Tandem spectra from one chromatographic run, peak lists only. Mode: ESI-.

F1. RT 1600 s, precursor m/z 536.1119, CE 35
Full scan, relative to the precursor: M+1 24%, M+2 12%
	470.1980 [999]
	518.1247 [986]
	502.1113 [585]
	452.1529 [359]
	373.1369 [330]
	407.1513 [304]
	341.1640 [284]
	471.2012 [259]
	484.1287 [218]
	519.1762 [205]
	254.1647 [172]
	383.2101 [161]
	503.1368 [136]
	323.1417 [118]
	435.1707 [109]
	453.2607 [99]
	461.1152 [91]
	408.2420 [84]
	426.2522 [84]
	458.2245 [70]
	374.1850 [69]
	342.2366 [62]

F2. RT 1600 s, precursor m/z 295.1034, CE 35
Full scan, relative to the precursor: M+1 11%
	249.1150 [999]
	118.9755 [684]
	112.9898 [474]
	89.0221 [353]
	101.0651 [329]
	160.9909 [306]
	142.9713 [291]
	133.0173 [212]
	181.0965 [200]
	130.9178 [199]
	178.9757 [189]
	125.1107 [94]
	237.1218 [82]
	251.2596 [57]
	148.9178 [48]
	87.0042 [43]
	97.1134 [40]
	277.1600 [33]
	84.9677 [21]
	235.2133 [18]
	94.8919 [17]
	106.9870 [14]

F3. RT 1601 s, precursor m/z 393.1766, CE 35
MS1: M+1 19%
	347.0690 [999]
	295.2051 [247]
	309.2153 [164]
	268.9586 [158]
	179.0442 [82]
	273.3015 [76]
	257.2070 [64]
	119.0134 [43]
	143.0059 [36]
	349.2543 [35]
	375.2699 [34]
	258.9451 [33]
	335.3192 [26]
	209.1082 [26]
	303.2733 [25]
	299.2232 [24]
	258.1948 [20]
	333.2164 [18]
	207.1884 [16]
	321.3613 [16]
	361.0666 [15]
	328.8904 [12]

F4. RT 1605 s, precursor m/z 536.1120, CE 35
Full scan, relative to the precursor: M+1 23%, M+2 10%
	470.1868 [999]
	518.1413 [877]
	502.1450 [455]
	471.1786 [403]
	519.1019 [387]
	373.1519 [333]
	452.1284 [324]
	407.0684 [311]
	341.1440 [278]
	503.2355 [236]
	484.1409 [179]
	254.0409 [158]
	383.1888 [145]
	453.2169 [134]
	408.1806 [129]
	323.1395 [127]
	374.2460 [114]
	485.1096 [112]
	342.2389 [98]
	435.2128 [86]
	426.2429 [80]
	461.1602 [68]

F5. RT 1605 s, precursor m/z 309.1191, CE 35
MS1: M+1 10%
	262.9765 [999]
	147.0556 [862]
	129.0238 [630]
	118.9279 [620]
	291.1898 [414]
	112.9799 [385]
	100.9655 [382]
	160.9605 [293]
	178.9422 [277]
	249.2279 [211]
	143.0325 [171]
	146.1861 [161]
	111.0513 [111]
	130.9648 [102]
	265.0651 [91]
	148.9407 [73]
	281.0172 [71]
	247.1591 [71]
	217.0868 [70]
	267.0114 [70]
	89.0090 [61]
	219.0776 [41]

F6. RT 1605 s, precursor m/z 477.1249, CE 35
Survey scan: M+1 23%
	337.0493 [999]
	459.1207 [715]
	277.1421 [423]
	217.0312 [234]
	318.9903 [225]
	175.0271 [212]
	156.9768 [194]
	301.1067 [175]
	441.1183 [159]
	417.1641 [158]
	429.1910 [155]
	433.2066 [130]
	161.0067 [121]
	258.9911 [109]
	139.0292 [95]
	287.2011 [81]
	170.9847 [79]
	283.0810 [77]
	445.0721 [75]
	415.2238 [69]
	275.0749 [68]
	293.0771 [67]

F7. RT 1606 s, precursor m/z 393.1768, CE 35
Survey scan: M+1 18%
	347.1093 [999]
	295.3021 [395]
	179.2032 [225]
	309.1734 [216]
	161.0367 [188]
	269.2813 [125]
	331.3347 [123]
	361.1595 [121]
	375.2333 [101]
	254.2755 [89]
	304.0777 [79]
	354.0526 [73]
	357.4102 [54]
	349.2759 [54]
	213.0016 [53]
	350.0419 [42]
	303.0511 [38]
	156.8259 [36]
	287.3289 [35]
	215.0665 [35]
	217.0908 [34]
	237.2631 [34]

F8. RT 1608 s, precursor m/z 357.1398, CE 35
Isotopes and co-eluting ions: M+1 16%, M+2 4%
	311.1792 [999]
	285.2068 [182]
	195.0434 [59]
	197.1203 [30]
	152.9932 [30]
	177.0708 [22]
	144.8707 [13]
	339.1361 [13]
	225.1144 [13]
	257.3123 [13]

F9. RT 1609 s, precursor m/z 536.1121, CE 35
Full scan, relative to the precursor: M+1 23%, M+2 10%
	519.1293 [999]
	471.2068 [978]
	470.1714 [886]
	518.0447 [668]
	503.2774 [567]
	502.1760 [345]
	453.2383 [343]
	407.1473 [342]
	373.1588 [327]
	452.0948 [309]
	341.1704 [261]
	342.1462 [237]
	408.1673 [235]
	485.1729 [182]
	374.2070 [166]
	484.1335 [163]
	383.1078 [163]
	384.2465 [161]
	254.1702 [145]
	323.1068 [141]
	435.2349 [106]
	255.0859 [98]

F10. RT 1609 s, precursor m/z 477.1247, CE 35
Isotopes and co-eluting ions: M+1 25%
	459.2153 [999]
	337.1524 [989]
	429.1716 [589]
	277.0586 [406]
	319.0713 [354]
	417.1201 [319]
	156.9445 [267]
	301.2663 [204]
	217.0870 [188]
	441.2096 [184]
	293.0393 [168]
	444.9995 [165]
	427.3111 [150]
	192.9742 [146]
	174.9536 [144]
	161.1392 [122]
	258.9045 [113]
	143.0347 [105]
	415.0508 [102]
	433.3026 [92]
	412.9887 [91]
	287.1264 [81]

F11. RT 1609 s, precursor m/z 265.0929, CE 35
	103.0381 [999]
	89.0017 [482]
	178.9120 [470]
	118.9687 [439]
	142.9118 [314]
	112.9635 [299]
	100.9797 [273]
	85.0116 [186]
	130.8772 [136]
	160.9750 [134]
	145.0602 [84]
	86.9849 [76]
	125.0354 [67]
	117.0288 [49]
	247.0654 [45]
	149.0971 [27]
	156.9834 [26]
	204.8873 [25]
	219.0531 [24]
	234.9483 [23]
	129.0822 [21]
	159.0372 [21]

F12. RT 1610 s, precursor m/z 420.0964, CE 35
	333.1836 [999]
	258.0428 [57]
	171.0391 [26]
	156.0812 [12]

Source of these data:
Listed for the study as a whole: Petroselinum crispum, blank sample
MS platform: LTQ-FT (Thermo Fisher Scientific)
Sample: organism: Petroselinum crispum; treatment: greenhouse grown; cultivar: Paramount; tissue: shoot
Dataset: LC-MS analysis of parsley
